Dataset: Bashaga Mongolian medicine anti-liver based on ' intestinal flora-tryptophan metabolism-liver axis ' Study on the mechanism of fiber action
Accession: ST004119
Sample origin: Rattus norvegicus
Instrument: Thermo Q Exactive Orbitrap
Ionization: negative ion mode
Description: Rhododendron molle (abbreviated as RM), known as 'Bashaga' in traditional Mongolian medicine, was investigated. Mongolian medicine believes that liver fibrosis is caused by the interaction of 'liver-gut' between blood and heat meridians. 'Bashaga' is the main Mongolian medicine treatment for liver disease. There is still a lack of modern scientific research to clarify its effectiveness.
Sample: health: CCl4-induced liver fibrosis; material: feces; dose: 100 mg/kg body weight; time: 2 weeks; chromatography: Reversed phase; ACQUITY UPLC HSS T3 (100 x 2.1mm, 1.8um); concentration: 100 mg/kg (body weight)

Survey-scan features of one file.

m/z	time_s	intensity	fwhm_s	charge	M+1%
355.1179	89	7.9e4	13	-	-
260.9575	89	6.2e4	13	-	-
223.8389	89	6.1e4	11	-	-
164.9262	89	4.6e4	17	-	-
325.1072	89	4.6e4	11	-	-
202.0824	89	4.1e4	9	-	-
307.1145	89	4.0e4	13	-	-
306.9988	92	4.7e5	13	-	-
245.9705	92	4.3e5	13	-	-
424.0313	92	4.2e5	8	-	-
259.8159	92	4.0e5	11	-	-
183.9698	92	3.0e5	11	-	-
346.0101	92	3.0e5	11	-	-
315.0808	92	3.0e5	8	-	-
267.9441	92	2.7e5	13	-	-
333.9631	92	2.3e5	9	-	-
122.8929	92	2.3e5	17	-	-
270.9105	92	2.2e5	8	-	-
102.0546	92	2.1e5	11	-	-
225.0610	92	2.1e5	13	-	-
237.9385	92	2.0e5	11	-	-
196.0277	92	1.9e5	13	-	-
125.8719	92	1.8e5	13	-	-
232.0464	92	1.7e5	9	-	-
141.8669	92	1.6e5	17	-	-
157.8617	92	1.6e5	11	-	-
236.0341	92	1.6e5	11	-	-
194.9050	92	1.5e5	13	-	-
217.9306	92	1.5e5	8	-	-
243.0268	92	1.5e5	11	-	-
334.1252	92	1.2e5	11	-	-
390.1518	92	1.0e5	15	-	-
234.9337	92	1.0e5	8	-	-
272.9743	92	9.9e4	11	-	-
143.8639	92	9.9e4	17	-	-
210.0643	92	9.2e4	9	-	-
269.9412	92	8.8e4	11	-	-
313.9497	92	8.3e4	13	-	-
190.9433	92	8.3e4	8	-	-
168.0325	92	8.2e4	11	-	-
231.0107	92	7.7e4	11	-	-
171.0054	92	7.3e4	11	-	-
318.0154	92	6.1e4	11	-	-
260.1250	92	5.3e4	13	-	-
255.0289	92	5.2e4	13	-	-
234.0073	92	5.2e4	8	-	-
208.0278	92	3.8e4	8	-	-
193.0345	94	4.9e5	9	-	-
135.8936	94	4.2e5	13	-	-
270.9586	94	4.2e5	13	-	-
113.0231	94	3.6e5	17	-	-
231.0174	94	3.6e5	6	-	-
210.0070	94	2.6e5	11	-	-
182.0119	94	2.5e5	9	-	-
324.0933	94	2.4e5	9	-	-
375.0608	94	2.4e5	6	-	-
212.0125	94	2.3e5	9	-	-
256.0494	94	2.3e5	9	-	-
288.9525	94	2.1e5	13	-	-
394.0204	94	2.1e5	9	-	-
242.0513	94	2.0e5	11	-	-
259.0127	94	1.9e5	11	-	-
171.9095	94	1.9e5	13	-	-
143.0338	94	1.8e5	15	-	-
168.9802	94	1.8e5	11	-	-
240.0179	94	1.7e5	11	-	-
188.0013	94	1.7e5	6	-	-
272.0622	94	1.7e5	6	-	-
132.8990	94	1.6e5	13	-	-
245.0335	94	1.6e5	9	-	-
379.0205	94	1.5e5	9	-	-
204.0870	94	1.5e5	15	-	-
181.0707	94	1.5e5	13	-	-
277.9728	94	1.4e5	15	-	-
137.8906	94	1.3e5	13	-	-
167.9961	94	1.3e5	6	-	-
150.9695	94	1.3e5	11	-	-
343.1234	94	1.3e5	11	-	-
446.1774	94	1.2e5	11	-	-
272.0080	94	1.2e5	9	-	-
201.9802	94	1.1e5	11	-	-
258.9782	94	1.1e5	11	-	-
139.9834	94	1.1e5	6	-	-
222.9913	94	1.1e5	17	-	-
315.9799	94	1.1e5	11	-	-
246.9881	94	1.1e5	11	-	-
242.0750	94	1.0e5	11	-	-
180.0326	94	9.7e4	11	-	-
439.0789	94	9.6e4	9	-	-
323.9782	94	9.4e4	15	-	-
229.9979	94	9.4e4	15	-	-
164.0376	94	9.2e4	6	-	-
259.0658	94	9.1e4	9	-	-
223.0024	94	9.1e4	9	-	-
286.0598	94	8.6e4	11	-	-
210.0434	94	8.4e4	6	-	-
319.9839	94	8.2e4	11	-	-
240.0542	94	7.9e4	11	-	-
297.9694	94	7.8e4	11	-	-
242.0337	94	7.8e4	11	-	-
